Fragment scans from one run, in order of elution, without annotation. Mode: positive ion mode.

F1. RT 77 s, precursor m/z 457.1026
(56.965,0.031)
(156.077,0.032)
(174.021,0.027)
(192.033,0.302)
(210.044,1.000)
(211.047,0.041)
(218.011,0.035)
(228.054,0.220)
(236.023,0.556)
(254.033,0.964)
(255.036,0.038)
(272.043,0.062)
(278.044,0.039)
(296.054,0.030)
(327.101,0.266)
(328.105,0.023)
(345.113,0.043)
(353.081,0.076)
(371.092,0.023)
(397.071,0.573)
(398.074,0.054)
(415.081,0.237)

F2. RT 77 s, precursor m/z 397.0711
(56.965,0.057)
(61.040,0.031)
(70.065,0.043)
(105.034,0.143)
(114.066,0.092)
(120.081,0.028)
(144.081,0.044)
(161.060,0.032)
(192.033,0.288)
(210.044,1.000)
(211.047,0.024)
(213.123,0.046)
(221.094,0.042)
(228.054,0.247)
(236.023,0.394)
(254.033,0.706)
(255.037,0.035)
(272.043,0.037)
(327.101,0.192)
(345.112,0.034)
(353.081,0.026)
(397.071,0.108)

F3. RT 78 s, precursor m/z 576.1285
(56.965,0.024)
(192.033,0.286)
(210.044,1.000)
(211.047,0.037)
(218.011,0.027)
(228.054,0.200)
(236.023,0.542)
(254.033,0.973)
(255.037,0.031)
(272.044,0.052)
(327.101,0.289)
(345.112,0.055)
(353.081,0.078)
(358.059,0.021)
(371.090,0.028)
(397.071,0.762)
(398.074,0.064)
(415.081,0.309)
(416.085,0.030)

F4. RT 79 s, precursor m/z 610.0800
(69.079,0.023)
(70.066,0.097)
(171.078,0.022)
(192.033,0.219)
(210.044,0.706)
(218.012,0.033)
(228.055,0.140)
(236.023,0.538)
(254.033,0.882)
(272.043,0.093)
(304.966,0.022)
(327.101,0.163)
(345.111,0.037)
(351.066,0.084)
(353.081,0.036)
(369.074,0.038)
(397.070,1.000)
(398.074,0.050)
(415.081,0.424)
(416.087,0.035)

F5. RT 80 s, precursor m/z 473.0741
(105.033,0.118)
(118.065,0.533)
(130.065,0.030)
(150.984,0.042)
(208.006,0.492)
(225.032,0.186)
(226.016,0.119)
(233.001,0.028)
(250.027,0.134)
(251.010,0.036)
(268.042,0.066)
(294.017,0.026)
(310.041,0.048)
(325.063,1.000)
(326.067,0.067)
(327.043,0.059)
(328.050,0.120)
(329.054,0.052)
(340.051,0.037)
(341.058,0.061)
(343.074,0.215)
(413.042,0.065)

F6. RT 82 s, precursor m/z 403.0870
(105.033,0.205)
(114.066,0.047)
(134.060,0.034)
(141.018,0.034)
(162.055,0.033)
(167.070,0.073)
(222.098,0.036)
(224.029,1.000)
(225.032,0.042)
(227.121,0.030)
(227.143,0.113)
(241.002,0.036)
(295.102,0.036)
(383.081,0.040)

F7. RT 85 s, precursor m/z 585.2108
(192.033,0.046)
(210.044,0.326)
(227.096,0.100)
(228.055,0.033)
(229.074,0.025)
(236.023,0.220)
(245.107,0.171)
(254.033,0.352)
(263.115,0.022)
(327.103,0.031)
(335.065,0.023)
(344.154,0.026)
(346.131,0.023)
(397.073,0.108)
(406.154,1.000)
(407.109,0.025)
(407.156,0.038)
(423.077,0.021)

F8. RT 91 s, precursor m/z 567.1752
(97.991,0.046)
(116.002,0.062)
(134.012,0.056)
(142.018,0.083)
(160.028,0.133)
(178.038,0.028)
(192.033,0.096)
(206.049,0.141)
(210.043,0.042)
(218.049,0.044)
(224.059,0.049)
(227.070,0.032)
(259.075,1.000)
(260.055,0.061)
(260.079,0.033)
(277.085,0.735)
(303.068,0.151)
(312.069,0.036)
(344.128,0.179)
(395.128,0.031)
(479.198,0.046)
(567.176,0.061)

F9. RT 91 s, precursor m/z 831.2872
(97.991,0.027)
(116.002,0.049)
(134.013,0.038)
(142.017,0.057)
(160.028,0.110)
(192.033,0.074)
(206.049,0.091)
(210.043,0.032)
(224.059,0.029)
(227.070,0.032)
(259.075,1.000)
(260.054,0.047)
(260.083,0.039)
(277.085,0.783)
(278.089,0.024)
(344.128,0.162)
(345.114,0.026)
(395.125,0.034)
(479.197,0.059)
(523.186,0.041)
(567.175,0.236)
(568.177,0.025)

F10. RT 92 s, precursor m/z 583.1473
(130.050,0.045)
(157.990,0.101)
(165.000,0.059)
(175.016,0.079)
(200.995,0.037)
(208.006,0.116)
(232.042,0.172)
(234.021,1.000)
(235.025,0.072)
(243.042,0.057)
(273.032,0.152)
(274.039,0.440)
(275.047,0.533)
(276.027,0.066)
(293.058,0.646)
(294.061,0.050)
(307.037,0.427)
(308.040,0.048)
(319.038,0.249)
(360.100,0.079)
(361.083,0.106)
(411.100,0.044)

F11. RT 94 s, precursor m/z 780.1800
(116.002,0.038)
(142.017,0.023)
(188.037,0.033)
(192.033,0.034)
(206.049,0.105)
(259.075,1.000)
(260.058,0.094)
(277.085,0.659)
(278.091,0.026)
(321.077,0.115)
(339.084,0.033)
(344.128,0.102)
(436.117,0.068)
(567.177,0.163)

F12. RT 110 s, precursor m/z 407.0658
(98.986,0.066)
(116.997,0.088)
(135.008,0.085)
(163.007,0.034)
(175.078,0.039)
(181.017,0.263)
(188.070,0.051)
(199.028,0.505)
(217.039,0.088)
(223.039,0.106)
(225.055,0.035)
(231.063,0.041)
(241.050,0.178)
(244.979,0.182)
(262.989,0.676)
(281.000,0.110)
(287.000,0.237)
(305.011,1.000)
(306.014,0.057)
(323.022,0.382)
(347.033,0.107)
(365.045,0.043)

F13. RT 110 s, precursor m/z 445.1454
(61.040,0.660)
(123.044,0.067)
(131.049,0.029)
(147.044,0.024)
(149.060,0.582)
(150.063,0.023)
(175.079,0.024)
(191.070,0.219)
(209.081,1.000)
(210.085,0.051)
(214.974,0.024)
(269.137,0.048)

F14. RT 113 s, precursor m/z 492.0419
(61.040,0.231)
(70.065,0.025)
(96.020,0.023)
(114.066,0.043)
(116.997,0.061)
(135.007,0.038)
(161.060,0.181)
(181.017,0.106)
(193.086,0.135)
(199.027,0.338)
(217.039,0.041)
(223.039,0.032)
(229.064,0.026)
(237.176,0.026)
(241.050,0.130)
(244.980,0.119)
(262.990,0.542)
(281.000,0.053)
(287.000,0.173)
(305.011,1.000)
(306.013,0.051)
(323.021,0.373)

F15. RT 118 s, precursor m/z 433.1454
(61.040,1.000)
(86.096,0.028)
(131.047,0.097)
(137.060,0.272)
(179.070,0.118)
(211.003,0.087)
(258.185,0.049)
(311.054,0.022)

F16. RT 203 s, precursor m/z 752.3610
(51.034,0.046)
(126.022,0.371)
(180.102,0.139)
(319.244,0.140)
(337.251,0.531)
(366.782,0.066)
(389.112,0.070)
(461.960,0.076)
(462.268,1.000)
(513.513,0.081)
(608.390,0.079)
(635.800,0.077)

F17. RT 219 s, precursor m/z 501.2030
(61.040,0.184)
(127.075,0.063)
(151.075,1.000)
(152.079,0.032)
(175.075,0.104)
(203.107,0.024)
(217.085,0.032)
(229.122,0.047)
(247.097,0.036)
(247.133,0.472)
(248.136,0.029)
(265.143,0.247)
(291.087,0.047)
(325.198,0.315)
(326.201,0.021)
(330.145,0.026)

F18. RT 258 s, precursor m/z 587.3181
(61.040,0.207)
(69.070,0.020)
(116.997,0.046)
(135.008,0.034)
(147.116,0.020)
(159.117,0.029)
(169.101,0.027)
(171.960,0.025)
(196.954,0.098)
(214.965,1.000)
(232.975,0.569)
(245.191,0.041)
(255.212,0.092)
(256.986,0.575)
(274.996,0.225)
(279.210,0.105)
(297.221,0.381)
(298.224,0.031)
(315.231,0.172)
(333.244,0.158)
(351.254,0.209)
(402.242,0.021)

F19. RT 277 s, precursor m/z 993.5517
(61.040,1.000)
(141.018,0.161)
(145.101,0.035)
(159.116,0.037)
(199.148,0.025)
(255.211,0.545)
(256.214,0.036)
(273.221,0.571)
(274.223,0.050)
(291.232,0.112)
(351.263,0.033)
(431.242,0.112)
(447.348,0.029)

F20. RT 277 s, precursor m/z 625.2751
(98.986,0.211)
(116.997,0.308)
(135.008,0.279)
(144.981,0.147)
(159.007,0.081)
(162.991,0.089)
(172.987,0.079)
(177.018,0.164)
(187.003,0.215)
(190.998,0.760)
(205.013,0.411)
(209.008,0.222)
(233.008,1.000)
(251.018,0.079)
(275.018,0.196)
(407.211,0.078)
(414.299,0.415)
(435.206,0.089)
(463.201,0.188)
(505.223,0.081)
(565.242,0.351)
(583.251,0.282)

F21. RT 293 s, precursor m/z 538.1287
(156.078,0.074)
(181.011,0.094)
(199.021,0.347)
(200.068,0.814)
(201.071,0.032)
(362.097,1.000)
(363.101,0.089)
(538.124,0.036)

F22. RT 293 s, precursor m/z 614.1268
(56.965,0.097)
(98.986,0.478)
(116.997,0.738)
(128.013,0.125)
(135.008,1.000)
(137.003,0.077)
(144.981,0.122)
(146.024,0.370)
(153.018,0.113)
(162.992,0.130)
(187.003,0.138)
(190.054,0.082)
(197.081,0.128)
(205.014,0.228)
(208.064,0.084)
(232.077,0.417)
(233.010,0.205)
(250.087,0.495)
(260.059,0.093)
(276.065,0.240)
(294.076,0.666)
(312.086,0.114)

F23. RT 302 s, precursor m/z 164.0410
(56.965,0.068)
(84.960,0.182)
(98.987,0.028)
(100.025,0.035)
(100.076,0.159)
(102.970,0.029)
(105.033,0.192)
(116.997,0.024)
(135.007,0.100)
(139.029,0.029)
(139.982,0.069)
(140.030,0.055)
(141.025,1.000)
(164.041,0.384)

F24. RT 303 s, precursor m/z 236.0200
(56.965,0.028)
(61.040,0.067)
(74.931,0.088)
(83.022,0.090)
(98.986,0.332)
(116.997,0.403)
(134.963,0.102)
(135.008,0.429)
(152.974,0.722)
(153.018,0.030)
(159.019,0.345)
(170.943,0.099)
(170.984,0.524)
(177.029,1.000)
(194.996,0.180)
(195.040,0.136)
(200.045,0.026)
(213.006,0.077)

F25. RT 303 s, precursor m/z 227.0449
(84.960,0.425)
(86.097,0.023)
(98.987,0.111)
(100.112,0.040)
(101.986,0.070)
(102.970,0.118)
(114.066,0.118)
(116.997,0.142)
(119.997,0.049)
(120.981,0.044)
(135.008,0.168)
(144.992,0.281)
(162.007,0.037)
(163.003,1.000)
(181.013,0.135)
(185.067,0.023)
(186.018,0.050)

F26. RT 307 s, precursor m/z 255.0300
(69.070,0.033)
(83.022,0.152)
(95.085,0.048)
(98.986,0.331)
(107.086,0.040)
(109.101,0.044)
(116.997,0.414)
(121.101,0.097)
(134.963,0.150)
(135.008,0.357)
(145.100,0.031)
(152.974,0.729)
(159.019,0.493)
(170.984,0.466)
(175.989,0.036)
(177.029,1.000)
(191.179,0.050)
(194.995,0.423)
(195.041,0.110)
(213.006,0.232)
(219.174,0.035)
(237.185,0.038)

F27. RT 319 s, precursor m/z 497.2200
(56.965,0.072)
(84.960,0.056)
(96.135,0.042)
(98.975,0.105)
(116.986,0.053)
(144.981,0.080)
(145.867,0.051)
(162.991,0.106)
(205.000,0.055)
(215.808,0.055)
(225.259,0.048)
(279.162,1.000)
(289.147,0.080)
(303.161,0.088)
(307.157,0.119)
(321.173,0.390)
(349.168,0.400)
(377.162,0.273)
(418.799,0.060)
(437.185,0.291)

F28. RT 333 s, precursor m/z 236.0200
(74.931,0.082)
(83.022,0.122)
(98.987,0.446)
(116.997,0.470)
(134.024,0.021)
(134.963,0.171)
(135.008,0.522)
(152.934,0.041)
(152.974,0.848)
(153.019,0.026)
(158.024,0.020)
(159.019,0.388)
(160.003,0.026)
(170.944,0.193)
(170.984,0.594)
(172.943,0.028)
(172.977,0.035)
(177.029,1.000)
(194.996,0.178)
(195.040,0.096)
(200.045,0.025)
(213.006,0.070)

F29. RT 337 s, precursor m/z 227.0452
(84.960,0.392)
(86.096,0.023)
(98.987,0.118)
(100.112,0.025)
(101.986,0.058)
(102.970,0.110)
(114.066,0.038)
(116.997,0.140)
(117.980,0.042)
(119.997,0.052)
(120.981,0.054)
(135.008,0.167)
(144.992,0.272)
(161.969,0.051)
(162.007,0.039)
(163.003,1.000)
(181.013,0.140)
(186.019,0.042)

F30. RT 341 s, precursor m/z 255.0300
(68.094,0.023)
(81.070,0.036)
(83.022,0.139)
(95.086,0.030)
(98.986,0.289)
(116.997,0.328)
(134.963,0.130)
(135.008,0.316)
(135.117,0.028)
(141.859,0.028)
(152.974,0.753)
(159.019,0.445)
(170.985,0.394)
(177.029,1.000)
(194.995,0.427)
(195.040,0.129)
(200.045,0.032)
(212.932,0.031)
(213.005,0.242)

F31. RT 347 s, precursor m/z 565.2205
(114.066,0.209)
(131.974,0.222)
(132.969,0.160)
(143.974,0.031)
(144.958,0.022)
(149.984,0.023)
(150.980,0.086)
(173.984,0.032)
(174.980,1.000)
(186.980,0.296)
(192.991,0.324)
(202.975,0.185)
(204.990,0.143)
(206.969,0.084)
(232.986,0.031)
(248.979,0.024)
(272.980,0.024)
(290.989,0.153)
(407.198,0.025)
(431.198,0.030)
(477.202,0.027)
(505.190,0.025)

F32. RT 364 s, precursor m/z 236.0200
(74.931,0.066)
(83.021,0.091)
(98.986,0.355)
(116.997,0.411)
(134.024,0.023)
(134.963,0.105)
(135.008,0.440)
(152.933,0.086)
(152.974,0.770)
(153.019,0.023)
(159.019,0.396)
(170.944,0.349)
(170.984,0.625)
(171.946,0.023)
(172.943,0.063)
(172.977,0.110)
(177.029,1.000)
(190.953,0.023)
(194.995,0.179)
(195.039,0.093)
(200.046,0.023)
(213.006,0.081)

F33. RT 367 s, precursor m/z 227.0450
(84.960,0.409)
(98.986,0.094)
(101.986,0.061)
(102.970,0.106)
(114.066,0.027)
(114.956,0.029)
(115.964,0.027)
(116.972,0.031)
(116.997,0.134)
(117.980,0.054)
(119.975,0.030)
(119.997,0.056)
(120.981,0.050)
(132.967,0.028)
(135.008,0.161)
(144.992,0.271)
(161.970,0.086)
(162.007,0.043)
(163.003,1.000)
(163.965,0.038)
(181.013,0.128)
(186.019,0.050)

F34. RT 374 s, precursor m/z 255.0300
(69.070,0.039)
(83.022,0.232)
(83.085,0.052)
(87.915,0.044)
(97.101,0.041)
(98.986,0.196)
(99.927,0.036)
(116.997,0.273)
(122.163,0.044)
(134.963,0.068)
(135.007,0.284)
(152.974,0.610)
(159.019,0.492)
(170.984,0.427)
(177.029,1.000)
(194.996,0.510)
(212.237,0.064)
(213.007,0.180)

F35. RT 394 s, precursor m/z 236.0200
(83.022,0.117)
(98.987,0.366)
(116.997,0.601)
(134.963,0.112)
(135.008,0.500)
(152.934,0.120)
(152.974,0.855)
(153.018,0.050)
(154.932,0.043)
(159.019,0.426)
(170.945,0.448)
(170.984,0.615)
(171.944,0.031)
(172.943,0.140)
(172.977,0.078)
(177.029,1.000)
(188.956,0.048)
(193.961,0.034)
(194.995,0.163)
(195.040,0.083)
(200.046,0.034)
(213.007,0.087)

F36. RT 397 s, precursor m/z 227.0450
(84.960,0.447)
(98.986,0.108)
(101.986,0.084)
(102.970,0.102)
(114.956,0.062)
(115.964,0.052)
(116.972,0.057)
(116.997,0.137)
(117.980,0.162)
(119.975,0.046)
(119.997,0.065)
(120.981,0.052)
(132.967,0.053)
(135.007,0.162)
(143.959,0.034)
(144.992,0.275)
(161.970,0.198)
(162.007,0.047)
(163.003,1.000)
(163.965,0.076)
(181.013,0.124)
(186.019,0.052)

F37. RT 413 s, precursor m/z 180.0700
(56.965,0.069)
(95.049,0.031)
(97.991,0.023)
(105.033,1.000)
(106.037,0.030)
(116.002,0.024)
(116.972,0.110)
(116.997,0.024)
(135.008,0.046)
(135.055,0.021)
(139.988,0.036)

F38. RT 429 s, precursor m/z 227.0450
(84.960,0.411)
(98.987,0.113)
(101.986,0.056)
(102.970,0.122)
(114.956,0.190)
(115.964,0.136)
(116.952,0.068)
(116.972,0.174)
(116.997,0.154)
(117.980,0.436)
(119.975,0.138)
(132.967,0.145)
(135.008,0.166)
(139.988,0.099)
(140.996,0.074)
(143.959,0.069)
(144.992,0.262)
(161.970,0.499)
(162.008,0.065)
(163.003,1.000)
(163.965,0.190)
(181.013,0.148)

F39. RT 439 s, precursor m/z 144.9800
(62.929,0.159)
(81.014,0.028)
(84.960,0.041)
(86.060,0.025)
(90.020,0.021)
(98.060,0.027)
(98.096,0.132)
(103.956,0.095)
(121.966,1.000)
(144.982,0.062)

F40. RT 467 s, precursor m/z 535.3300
(57.070,0.063)
(84.051,0.041)
(215.824,0.045)
(251.048,0.316)
(307.110,0.488)
(315.709,0.047)
(363.171,1.000)
(364.174,0.058)
(419.232,0.349)

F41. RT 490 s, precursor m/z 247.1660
(61.040,0.031)
(109.954,0.044)
(120.971,0.026)
(124.087,1.000)
(129.065,0.026)
(134.985,0.025)
(135.958,0.033)
(138.981,0.340)
(152.960,0.030)
(159.982,0.038)
(163.002,0.031)
(164.961,0.036)
(177.992,0.020)
(182.970,0.371)
(204.151,0.021)
(205.911,0.028)
(205.986,0.028)

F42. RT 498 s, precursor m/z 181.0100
(57.935,0.037)
(95.049,0.038)
(98.961,0.078)
(105.033,0.849)
(106.037,0.117)
(111.968,0.029)
(112.967,0.030)
(116.972,1.000)
(124.039,0.029)
(129.979,0.021)
(135.055,0.063)
(138.066,0.034)
(139.988,0.464)
(140.995,0.022)
(148.962,0.042)

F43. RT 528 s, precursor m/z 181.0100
(57.935,0.038)
(69.034,0.020)
(95.049,0.041)
(98.961,0.065)
(105.033,1.000)
(106.037,0.160)
(111.968,0.030)
(112.966,0.022)
(116.972,0.856)
(124.039,0.038)
(135.055,0.090)
(138.066,0.045)
(138.102,0.035)
(139.098,0.026)
(139.988,0.385)
(148.962,0.030)

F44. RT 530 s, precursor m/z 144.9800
(62.929,0.177)
(98.096,0.026)
(103.955,0.103)
(121.966,1.000)
(144.982,0.062)

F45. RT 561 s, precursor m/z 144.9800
(62.929,0.175)
(103.955,0.107)
(121.966,1.000)
(144.982,0.059)

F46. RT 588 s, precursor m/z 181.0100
(68.050,0.058)
(69.034,0.033)
(95.061,0.030)
(97.063,0.164)
(97.973,0.030)
(98.961,0.058)
(105.033,1.000)
(106.037,0.185)
(116.972,0.715)
(135.055,0.071)
(138.085,0.036)
(138.103,0.038)
(139.074,0.252)
(139.988,0.407)
(150.015,0.031)

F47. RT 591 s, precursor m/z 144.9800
(62.929,0.171)
(103.955,0.103)
(121.966,1.000)
(144.982,0.081)

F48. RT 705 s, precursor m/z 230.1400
(70.065,0.097)
(107.060,0.017)
(132.065,0.015)
(147.091,0.015)
(148.087,0.201)
(149.071,0.068)
(149.082,0.021)
(171.092,0.015)
(172.087,0.025)
(184.888,0.025)
(185.108,0.012)
(187.098,0.017)
(188.093,0.028)
(188.118,0.053)
(189.076,0.016)
(189.113,0.238)
(190.096,0.027)
(190.122,0.025)
(211.126,0.018)
(212.119,0.013)
(213.114,0.023)
(230.142,1.000)

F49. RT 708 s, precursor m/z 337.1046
(80.948,0.129)
(82.945,0.125)
(90.976,0.504)
(158.964,0.103)
(218.868,0.099)
(226.951,0.072)
(337.104,1.000)

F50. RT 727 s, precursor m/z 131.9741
(56.965,0.151)
(61.040,0.118)
(68.008,0.231)
(72.937,0.291)
(77.013,0.667)
(86.018,0.120)
(87.004,0.246)
(88.004,1.000)
(89.002,0.462)
(89.023,0.031)
(90.948,0.112)
(97.009,0.407)
(98.007,0.191)
(99.014,0.045)
(100.014,0.031)
(100.029,0.049)
(113.964,0.278)
(114.965,0.038)
(115.964,0.237)
(116.972,0.043)
(117.959,0.099)
(131.974,0.138)

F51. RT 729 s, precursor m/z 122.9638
(56.965,0.336)
(61.040,0.051)
(70.013,0.143)
(79.018,1.000)
(88.023,0.587)
(97.028,0.023)

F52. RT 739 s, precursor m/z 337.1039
(116.975,0.170)
(132.969,0.410)
(150.980,0.186)
(160.964,0.618)
(178.975,0.672)
(224.902,0.517)
(226.894,0.077)
(243.875,0.205)
(249.897,0.192)
(252.897,0.293)
(253.880,0.124)
(265.915,0.072)
(266.925,0.120)
(267.907,0.202)
(268.870,0.338)
(277.893,0.103)
(286.881,0.174)
(295.902,0.218)
(308.807,0.074)
(309.928,0.116)
(320.898,0.096)
(337.104,1.000)

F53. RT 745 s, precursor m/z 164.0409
(56.965,0.060)
(61.040,0.123)
(84.960,0.764)
(98.986,0.113)
(100.076,0.067)
(102.970,0.183)
(105.033,0.083)
(116.966,0.070)
(116.997,0.186)
(118.967,0.100)
(119.975,0.074)
(120.981,0.095)
(135.008,0.318)
(136.985,0.048)
(138.981,0.044)
(139.029,0.077)
(139.982,0.172)
(140.972,0.052)
(141.025,1.000)
(144.992,0.043)
(153.018,0.059)
(164.041,0.372)

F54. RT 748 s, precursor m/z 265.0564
(84.960,0.191)
(90.948,0.045)
(98.987,0.057)
(101.986,0.044)
(102.970,0.060)
(116.997,0.068)
(130.050,0.047)
(134.961,0.064)
(135.008,0.078)
(144.992,0.328)
(148.988,0.037)
(149.972,0.047)
(163.003,1.000)
(166.999,0.032)
(176.972,0.037)
(177.967,0.330)
(181.013,0.122)
(191.994,0.060)
(194.994,0.051)
(195.977,0.093)
(205.024,0.133)
(210.005,0.142)

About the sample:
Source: Homo sapiens
Mass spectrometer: Q Exactive
Preparation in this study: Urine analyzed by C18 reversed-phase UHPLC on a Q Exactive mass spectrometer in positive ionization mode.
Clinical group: healthy
Material: urine
Method: C18 RP-UHPLC positive mode, Q Exactive
Dataset: SEED Grants - - Urine
